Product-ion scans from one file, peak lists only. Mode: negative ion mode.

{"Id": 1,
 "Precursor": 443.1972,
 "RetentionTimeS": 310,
 "data": [[441.192, 100], [443.197, 5], [415.140, 2], [411.181, 2]]}

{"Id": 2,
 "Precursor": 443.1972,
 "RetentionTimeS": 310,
 "data": [[443.199, 100], [343.182, 7], [415.213, 7], [355.220, 6], [117.019, 3], [299.194, 2], [342.180, 2], [399.214, 2], [284.170, 1], [341.176, 1], [298.190, 1], [353.211, 1], [297.184, 1], [354.215, 1], [209.044, 1], [283.165, 1], [282.162, 1], [397.128, 1]]}

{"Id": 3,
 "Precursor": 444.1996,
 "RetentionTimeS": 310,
 "data": [[441.192, 100], [442.195, 27], [415.140, 2]]}

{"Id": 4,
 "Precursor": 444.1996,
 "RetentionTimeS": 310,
 "data": [[444.201, 100], [356.222, 5], [344.185, 5], [354.215, 3]]}

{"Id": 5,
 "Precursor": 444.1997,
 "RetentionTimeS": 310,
 "data": [[444.201, 100], [356.223, 5], [344.186, 4], [400.217, 3]]}

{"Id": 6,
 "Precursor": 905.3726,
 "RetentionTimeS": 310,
 "data": [[905.374, 100], [441.192, 51], [353.212, 16], [341.176, 13], [297.186, 11], [117.019, 5], [282.162, 4], [314.152, 3], [239.145, 2], [817.396, 2], [397.202, 2], [294.200, 2], [73.029, 1], [309.222, 1]]}

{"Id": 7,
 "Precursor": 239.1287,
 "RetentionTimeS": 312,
 "data": [[239.129, 100]]}

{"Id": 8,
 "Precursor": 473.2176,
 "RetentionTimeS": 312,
 "data": [[431.208, 100], [473.224, 69], [117.019, 31]]}

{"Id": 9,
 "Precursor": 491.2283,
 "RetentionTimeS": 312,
 "data": [[491.228, 100], [489.213, 6]]}

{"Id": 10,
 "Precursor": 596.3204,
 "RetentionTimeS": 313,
 "data": [[596.320, 100]]}

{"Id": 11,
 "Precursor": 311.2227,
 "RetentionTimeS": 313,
 "data": [[311.223, 100]]}

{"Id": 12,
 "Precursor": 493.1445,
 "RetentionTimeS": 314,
 "data": [[441.192, 100], [455.171, 45], [442.196, 29], [447.275, 23], [473.218, 14], [456.175, 13], [357.171, 10], [491.229, 8], [475.234, 7], [448.279, 6], [491.148, 5], [401.161, 5], [457.186, 4], [474.222, 4], [443.198, 4], [456.308, 4], [477.250, 3], [429.228, 3], [358.174, 3], [397.202, 3], [309.207, 2], [476.237, 2], [415.249, 2], [411.182, 2], [295.155, 2], [112.986, 2], [493.145, 2], [174.956, 1], [445.224, 1], [415.140, 1], [458.192, 1], [431.208, 1], [402.164, 1], [311.223, 1], [449.281, 1], [478.253, 1]]}
